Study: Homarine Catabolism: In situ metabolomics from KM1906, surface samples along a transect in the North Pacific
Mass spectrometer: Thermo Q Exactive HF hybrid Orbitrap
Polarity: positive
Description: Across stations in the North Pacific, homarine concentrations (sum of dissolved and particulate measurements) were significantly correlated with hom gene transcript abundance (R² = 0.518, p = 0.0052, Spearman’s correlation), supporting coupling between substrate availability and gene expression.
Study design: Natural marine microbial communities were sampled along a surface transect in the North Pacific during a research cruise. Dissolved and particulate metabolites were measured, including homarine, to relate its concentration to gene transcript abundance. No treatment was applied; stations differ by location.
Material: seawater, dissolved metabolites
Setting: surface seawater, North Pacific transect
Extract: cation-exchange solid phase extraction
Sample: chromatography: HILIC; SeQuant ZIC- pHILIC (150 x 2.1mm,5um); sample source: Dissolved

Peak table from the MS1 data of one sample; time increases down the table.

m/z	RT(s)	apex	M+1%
268.893	901	2.7e4	-
166.064	901	2.2e4	-
458.914	901	1.6e4	-
200.968	901	1.6e4	-
186.953	902	2.6e4	-
109.076	902	1.6e4	-
101.079	902	1.5e4	-
475.893	902	3.0e4	-
66.035	904	1.5e4	-
115.050	904	1.5e4	-
227.276	906	1.6e4	-
678.826	907	1.5e4	-
318.028	910	1.5e4	-
153.077	911	2.0e4	-
416.373	913	1.6e4	-
314.147	913	1.6e4	-
294.972	913	1.6e4	-
71.050	913	1.6e4	-
208.935	914	2.0e4	-
94.046	914	1.6e4	-
77.039	917	3.3e4	-
209.154	917	1.6e4	-
124.041	917	2.5e4	-
100.040	917	1.8e4	-
304.248	917	1.7e4	-
240.884	917	1.6e4	-
88.087	917	1.5e4	-
238.035	919	1.7e4	-
128.082	921	1.5e4	-
213.278	922	1.4e4	-
178.986	925	2.4e4	-
393.958	925	2.0e4	-
420.332	927	1.8e4	-
101.079	927	1.6e4	-
73.077	929	1.6e4	-
110.060	929	1.5e4	-
227.272	932	1.4e4	-
295.973	933	2.0e4	-
660.816	933	1.6e4	-
503.865	933	1.5e4	-
188.128	933	1.5e4	-
591.923	934	1.6e4	-
120.056	937	4.3e4	-
97.051	937	1.8e4	-
213.077	937	1.5e4	-
95.061	938	8.2e4	-
96.056	938	4.2e4	-
85.051	938	4.0e4	-
123.055	938	3.2e4	-
69.045	938	3.1e4	-
70.041	938	1.8e4	-
104.107	938	1.5e4	-
77.039	939	3.9e4	-
73.040	939	1.9e4	-
109.076	939	1.5e4	-
86.097	940	2.0e4	-
501.888	940	1.6e4	-
320.969	940	1.5e4	-
188.128	941	1.9e4	-
113.046	941	1.6e4	-
674.856	941	1.5e4	-
552.871	942	2.4e4	-
304.248	942	1.6e4	-
397.916	943	4.6e4	-
228.105	943	1.8e4	-
279.903	943	1.7e4	-
152.128	944	1.6e4	-
364.867	944	1.4e4	-
195.122	945	1.5e4	-
239.128	945	1.5e4	-
440.906	947	2.8e4	-
125.082	947	1.8e4	-
241.003	947	1.8e4	-
84.045	947	1.7e4	-
513.946	948	2.0e4	-
182.027	948	1.6e4	-
470.938	949	1.9e4	-
171.102	949	1.7e4	-
284.295	949	1.5e4	-
573.912	950	1.7e4	-
170.154	950	1.6e4	-
173.081	950	1.5e4	-
504.862	951	2.5e4	-
522.873	952	3.6e4	-
473.898	952	2.6e4	-
518.901	953	2.8e4	-
379.902	953	1.7e4	-
138.066	954	2.4e4	-
547.915	954	1.5e4	-
158.118	957	1.7e4	-
656.845	958	2.2e4	-
88.022	958	1.5e4	-
398.913	959	2.7e4	-
469.939	960	5.7e4	-
626.846	960	1.6e4	-
476.891	961	2.2e4	-
169.122	961	1.8e4	-
304.176	961	1.6e4	-
595.882	961	1.5e4	-
304.900	964	3.9e4	-
596.878	964	2.6e4	-
112.095	964	1.5e4	-
318.939	966	4.3e4	-
357.098	966	1.4e4	-
77.039	967	4.3e4	-
390.964	967	3.6e4	-
357.973	967	2.6e4	-
444.895	967	2.5e4	-
577.871	967	1.6e4	-
216.160	967	1.6e4	-
63.064	967	1.5e4	-
426.884	967	1.4e4	-
133.097	968	3.1e4	-
208.127	969	1.5e4	-
443.899	969	1.4e4	-
313.983	970	3.6e4	-
211.097	970	1.8e4	-
447.347	970	1.6e4	-
423.869	971	1.4e4	-
500.890	972	3.2e4	-
435.951	973	2.2e4	-
210.196	973	2.0e4	-
105.034	973	1.6e4	-
110.060	973	1.4e4	-
362.929	974	3.4e4	-
495.935	974	2.1e4	-
165.068	974	2.0e4	-
499.894	974	1.7e4	-
227.266	974	1.7e4	-
578.868	975	2.7e4	-
323.910	975	2.3e4	-
547.916	975	1.6e4	-
517.905	977	1.5e4	-
243.937	977	1.4e4	-
340.268	978	2.0e4	-
383.877	978	1.8e4	-
212.212	978	1.6e4	-
89.060	978	1.5e4	-
66.035	978	1.4e4	-
244.933	979	4.4e4	-
660.816	979	1.5e4	-
280.163	979	1.4e4	-
202.144	980	1.5e4	-
143.011	980	1.5e4	-
144.081	980	1.4e4	-
480.861	982	1.5e4	-
482.837	983	2.8e4	-
600.850	983	2.7e4	-
393.958	983	2.2e4	-
462.147	983	1.6e4	-
360.181	983	1.5e4	-
582.839	984	2.7e4	-
162.907	984	2.7e4	-
165.068	985	1.8e4	-
240.884	986	1.6e4	-
521.876	986	1.5e4	-
379.902	987	1.5e4	-
395.920	988	4.5e4	-
304.248	988	1.7e4	-
202.180	988	1.6e4	-
88.087	988	1.5e4	-
104.107	989	1.4e4	-
101.079	992	1.5e4	-
123.067	993	3.1e4	-
184.889	993	3.1e4	-
101.060	993	1.7e4	-
144.081	993	1.5e4	-
227.260	993	1.6e4	-
60.058	994	2.2e4	-
320.969	994	1.7e4	-
195.122	995	1.5e4	-
124.041	998	3.0e4	-
266.955	998	1.7e4	-
214.906	998	1.5e4	-
213.278	999	1.7e4	-
140.107	999	1.5e4	-
98.995	999	1.5e4	-
604.821	1000	1.7e4	-
468.942	1000	1.6e4	-
206.140	1000	1.5e4	-
351.938	1001	2.0e4	-
216.159	1001	1.9e4	-
77.039	1002	4.1e4	-
193.002	1002	1.5e4	-
447.347	1004	1.4e4	-
441.903	1005	1.6e4	-
284.295	1005	1.4e4	-
321.914	1006	2.8e4	-
399.891	1007	6.1e4	-
227.256	1008	1.7e4	-
460.854	1009	1.4e4	-
660.816	1009	1.4e4	-
113.060	1010	1.5e4	-
124.041	1011	2.8e4	-
135.067	1011	1.6e4	-
289.248	1011	1.5e4	-
502.881	1013	2.0e4	-
338.870	1013	1.9e4	-
382.877	1014	5.8e4	-
484.871	1014	1.5e4	-
